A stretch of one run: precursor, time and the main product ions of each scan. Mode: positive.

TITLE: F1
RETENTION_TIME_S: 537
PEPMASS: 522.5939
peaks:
95.083 0.06
101.078 0.06
125.004 0.07
136.087 0.06
184.942 0.07
202.879 0.05
261.167 0.05
264.260 0.07
270.325 0.05
283.113 0.06
329.308 0.05
351.265 0.06
355.225 0.06
480.502 0.06
496.300 0.07
514.861 0.06
519.335 0.09
522.596 1.00

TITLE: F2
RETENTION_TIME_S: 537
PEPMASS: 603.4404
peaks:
91.065 0.10
111.047 0.09
135.113 0.08
180.984 0.08
184.073 0.08
211.251 0.08
226.186 0.09
229.113 0.08
263.198 0.13
263.234 0.09
265.175 0.08
305.184 0.09
322.244 0.08
375.289 0.10
381.274 0.08
399.246 0.09
483.497 0.08
603.440 1.00

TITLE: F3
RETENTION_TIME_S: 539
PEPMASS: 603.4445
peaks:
79.054 0.11
86.040 0.10
133.003 0.08
144.074 0.10
168.142 0.09
197.059 0.09
269.068 0.08
305.222 0.09
319.200 0.08
325.133 0.09
333.272 0.11
335.238 0.08
350.305 0.08
375.292 0.16
397.374 0.10
526.048 0.09
584.498 0.08
603.442 1.00

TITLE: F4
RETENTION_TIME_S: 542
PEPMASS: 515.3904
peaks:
107.093 0.10
109.060 0.08
123.057 0.08
132.103 0.09
148.985 0.09
165.058 0.12
178.042 0.09
235.052 0.09
259.154 0.10
260.157 0.09
267.070 0.11
269.009 0.09
303.104 0.08
319.215 0.08
359.216 0.08
385.264 0.09
425.349 0.10
515.387 1.00

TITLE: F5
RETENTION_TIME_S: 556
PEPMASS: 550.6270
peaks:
81.071 0.15
95.087 0.13
101.066 0.12
114.118 0.12
118.089 0.14
141.001 0.14
167.141 0.13
177.162 0.12
184.081 0.18
269.097 0.14
279.194 0.12
327.259 0.16
336.143 0.13
369.349 0.13
461.404 0.14
494.544 0.14
547.364 0.13
550.622 1.00

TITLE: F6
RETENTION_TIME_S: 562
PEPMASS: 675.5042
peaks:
118.091 0.16
184.070 0.32
221.133 0.12
271.182 0.14
293.206 0.12
294.209 0.13
317.282 0.13
319.254 0.13
335.178 0.12
347.284 0.12
391.272 0.12
397.287 0.14
443.465 0.12
450.348 0.12
453.196 0.12
546.393 0.15
634.294 0.13
675.500 1.00

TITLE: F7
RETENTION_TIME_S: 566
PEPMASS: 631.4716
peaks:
93.070 0.15
97.101 0.18
104.106 0.13
214.083 0.15
278.218 0.13
282.325 0.12
293.931 0.14
308.202 0.13
313.195 0.14
317.210 0.13
348.302 0.13
352.305 0.13
355.188 0.14
403.267 0.14
441.328 0.14
453.369 0.13
469.353 0.13
631.471 1.00

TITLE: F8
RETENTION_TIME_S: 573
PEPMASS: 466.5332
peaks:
95.087 0.12
101.067 0.10
113.031 0.09
127.089 0.10
149.133 0.10
151.098 0.09
153.127 0.09
180.974 0.12
186.096 0.10
226.213 0.10
240.289 0.10
242.279 0.15
250.218 0.11
273.317 0.10
364.251 0.10
365.337 0.09
464.429 0.16
466.533 1.00

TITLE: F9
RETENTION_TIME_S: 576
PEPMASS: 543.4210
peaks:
81.073 0.14
118.082 0.16
156.092 0.13
183.147 0.13
189.020 0.14
214.220 0.14
266.112 0.14
266.141 0.14
266.242 0.17
270.236 0.14
284.118 0.14
292.124 0.15
311.295 0.14
321.353 0.15
375.198 0.14
497.354 0.13
541.425 0.18
543.422 1.00

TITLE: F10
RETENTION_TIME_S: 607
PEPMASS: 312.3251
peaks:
115.052 0.11
116.108 0.11
130.123 0.11
132.049 0.10
145.056 0.12
146.059 0.10
149.025 0.11
174.049 0.12
175.061 0.22
185.078 0.12
186.053 0.12
186.986 0.10
187.144 0.12
188.074 0.20
202.085 0.10
230.138 0.10
252.181 0.11
312.325 1.00

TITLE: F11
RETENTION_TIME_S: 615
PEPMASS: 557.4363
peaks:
145.097 0.13
174.104 0.14
175.018 0.18
178.132 0.14
213.131 0.12
225.180 0.12
245.123 0.15
270.240 0.13
279.151 0.16
279.201 0.13
287.273 0.12
307.223 0.13
335.291 0.12
377.230 0.12
518.019 0.15
554.372 0.13
555.571 0.13
557.436 1.00

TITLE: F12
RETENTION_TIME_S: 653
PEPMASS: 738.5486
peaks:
184.071 0.34
184.114 0.14
185.070 0.12
186.077 0.15
237.190 0.11
270.224 0.12
293.744 0.12
296.702 0.11
328.130 0.12
451.404 0.13
497.280 0.12
601.523 0.12
675.374 0.12
695.026 0.12
731.827 0.13
735.512 0.16
736.493 0.17
738.546 1.00

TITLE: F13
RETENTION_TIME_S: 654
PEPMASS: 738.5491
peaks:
184.070 0.48
185.083 0.18
205.106 0.13
207.129 0.14
252.125 0.13
260.160 0.13
273.140 0.15
274.278 0.12
304.976 0.16
445.410 0.12
448.368 0.12
484.325 0.12
601.515 0.20
602.508 0.17
617.674 0.14
727.483 0.15
735.570 0.12
738.550 1.00

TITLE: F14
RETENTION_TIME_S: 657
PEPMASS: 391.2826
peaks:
83.084 0.38
124.085 0.33
125.087 0.28
130.073 0.28
134.094 1.00
149.023 0.51
165.129 0.33
184.891 0.30
203.027 0.26
218.196 0.37
234.102 0.31
235.174 0.29
277.242 0.33
305.247 0.33
361.317 0.28
371.338 0.32
389.244 0.32
389.301 0.27

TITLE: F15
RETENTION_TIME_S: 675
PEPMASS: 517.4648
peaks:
112.065 0.13
130.164 0.14
133.094 0.13
165.093 0.14
172.119 0.15
236.214 0.14
247.215 0.17
255.255 0.14
270.237 0.15
292.032 0.14
344.215 0.14
359.151 0.17
359.215 0.15
375.147 0.14
459.284 0.13
473.413 0.13
515.380 0.14
517.468 1.00

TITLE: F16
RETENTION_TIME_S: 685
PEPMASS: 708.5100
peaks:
185.075 0.07
291.233 0.08
416.183 0.08
487.434 0.09
495.265 0.39
496.258 0.09
551.328 0.38
552.322 0.12
589.661 0.07
607.388 1.00
607.592 0.07
608.389 0.22
609.393 0.14
649.542 0.07
663.451 0.59
664.453 0.37
665.469 0.14
687.441 0.10

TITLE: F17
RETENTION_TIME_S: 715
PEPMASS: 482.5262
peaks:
101.070 0.14
106.065 0.14
112.905 0.14
163.110 0.13
167.135 0.15
197.120 0.18
226.254 0.13
230.241 0.13
254.280 0.24
271.270 0.13
286.310 0.13
345.223 0.13
359.913 0.14
464.516 0.19
465.169 0.14
479.324 0.13
480.550 0.24
482.530 1.00

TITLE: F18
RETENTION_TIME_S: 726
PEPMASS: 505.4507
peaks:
85.102 0.74
90.969 0.77
93.068 0.77
109.097 0.74
114.088 0.88
121.102 0.74
131.082 0.73
146.145 0.77
236.177 0.77
256.266 0.75
271.087 1.00
287.034 0.87
309.180 0.94
325.216 0.84
428.240 0.83
439.402 0.87
460.380 0.81
503.407 0.75

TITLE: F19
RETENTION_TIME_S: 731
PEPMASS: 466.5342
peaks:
97.103 0.11
111.116 0.09
113.137 0.09
121.106 0.10
135.000 0.09
144.081 0.09
161.068 0.12
201.094 0.09
201.114 0.10
207.175 0.11
243.281 0.10
269.303 0.09
271.221 0.14
287.176 0.16
295.303 0.09
335.757 0.10
366.314 0.09
466.529 1.00

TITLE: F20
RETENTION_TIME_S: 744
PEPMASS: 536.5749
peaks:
97.101 0.03
111.052 0.04
111.114 0.04
124.091 0.04
181.044 0.03
221.080 0.04
252.260 0.03
261.258 0.03
264.287 0.03
282.309 0.03
284.294 0.06
285.255 0.04
285.295 0.03
287.317 0.03
343.214 0.03
401.195 0.03
405.283 0.03
536.574 1.00

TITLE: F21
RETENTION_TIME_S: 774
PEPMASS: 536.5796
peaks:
101.074 0.12
147.007 0.13
148.084 0.12
177.123 0.12
219.069 0.13
220.062 0.22
221.198 0.12
232.982 0.14
282.312 0.13
286.311 0.12
347.333 0.12
363.809 0.15
398.402 0.13
432.423 0.12
478.529 0.14
481.395 0.14
527.191 0.13
536.580 1.00

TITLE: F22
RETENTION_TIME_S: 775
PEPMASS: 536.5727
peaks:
95.085 0.15
101.064 0.14
109.097 0.14
113.139 0.15
121.097 0.15
163.085 0.13
179.107 0.14
219.990 0.13
247.196 0.13
256.271 0.15
264.271 0.24
285.349 0.17
343.221 0.18
406.395 0.18
431.434 0.15
446.304 0.14
494.530 0.21
536.578 1.00

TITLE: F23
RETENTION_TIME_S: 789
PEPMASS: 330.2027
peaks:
91.057 0.29
101.066 0.15
107.061 0.30
121.965 0.17
124.087 1.00
148.085 0.73
149.075 0.15
163.080 0.15
165.114 0.39
207.122 0.22
218.131 0.17
230.140 0.39
232.108 0.18
238.011 0.15
272.257 0.16
288.150 0.15
302.907 0.15
328.306 0.17

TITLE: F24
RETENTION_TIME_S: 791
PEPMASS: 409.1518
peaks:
124.091 0.09
148.987 0.09
150.176 0.09
184.072 0.08
227.038 0.08
228.018 0.23
229.017 0.16
230.016 0.27
245.036 0.08
256.054 0.08
264.268 0.11
268.062 1.00
268.115 0.09
269.061 0.22
270.060 0.57
271.055 0.08
309.092 0.19
324.214 0.09

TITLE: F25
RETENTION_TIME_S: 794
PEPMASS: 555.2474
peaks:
108.089 0.19
217.836 0.16
224.007 0.16
226.884 0.16
226.956 0.17
227.036 0.16
238.901 0.16
245.033 0.18
268.061 1.00
269.067 0.19
270.062 0.45
271.059 0.20
309.085 0.58
311.087 0.28
312.091 0.25
334.240 0.17
358.358 0.16
552.642 0.19

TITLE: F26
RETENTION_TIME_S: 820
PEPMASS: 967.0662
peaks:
217.899 0.08
248.896 0.08
273.951 0.11
289.951 0.10
291.955 0.10
484.788 0.08
708.887 0.08
797.395 0.17
817.270 0.09
824.879 0.16
836.820 0.11
851.158 0.09
855.199 0.12
869.975 0.09
882.213 0.09
922.013 1.00
923.007 0.33
924.046 0.08

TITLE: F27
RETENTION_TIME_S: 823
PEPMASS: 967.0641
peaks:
151.940 0.14
171.926 0.17
196.902 0.12
301.915 0.13
644.114 0.20
682.173 0.17
722.596 0.16
732.972 0.17
737.672 0.13
742.008 0.20
764.666 0.14
776.529 0.13
844.242 0.14
849.529 0.14
858.469 0.18
896.499 0.13
922.011 1.00
923.017 0.21

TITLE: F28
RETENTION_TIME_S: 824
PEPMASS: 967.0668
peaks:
130.984 0.10
157.096 0.09
180.015 0.12
189.091 0.09
214.925 0.09
306.234 0.10
695.193 0.10
707.527 0.09
719.382 0.09
787.730 0.09
804.629 0.09
813.954 0.10
816.991 0.10
848.701 0.11
852.092 0.11
922.011 1.00
923.014 0.30
953.654 0.18

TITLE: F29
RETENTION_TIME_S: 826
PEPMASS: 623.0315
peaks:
158.067 0.62
168.911 0.53
172.007 0.50
206.940 0.75
265.898 0.61
351.964 0.52
403.931 0.55
411.166 0.52
434.797 0.62
470.655 0.67
473.281 0.59
474.839 0.54
475.116 0.63
491.432 0.73
514.190 0.61
538.015 0.53
540.012 1.00
541.011 0.60

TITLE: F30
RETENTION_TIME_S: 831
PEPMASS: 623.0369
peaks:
112.087 0.41
124.082 0.42
136.071 0.37
222.957 0.37
268.986 0.37
373.959 0.37
393.970 0.54
415.963 0.41
443.779 0.37
455.991 0.40
456.791 0.45
457.833 0.44
517.883 0.37
534.710 0.44
540.003 1.00
554.081 0.40
558.000 0.52
623.041 0.72

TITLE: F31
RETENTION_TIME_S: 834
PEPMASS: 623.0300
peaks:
309.953 0.43
336.865 0.46
364.832 0.46
379.015 0.43
412.816 0.47
415.980 0.47
441.182 0.47
441.805 0.51
449.328 0.44
460.482 0.49
475.982 0.49
476.899 0.44
507.778 0.49
527.075 0.64
540.014 0.90
541.013 0.52
617.387 0.50
623.036 1.00

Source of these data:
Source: Pseudomonas aeruginosa
Acquired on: maXis
Strain: PACF09
Treatment: bicarbonate
Title: Bicarbonate and Pseudomonas 3D
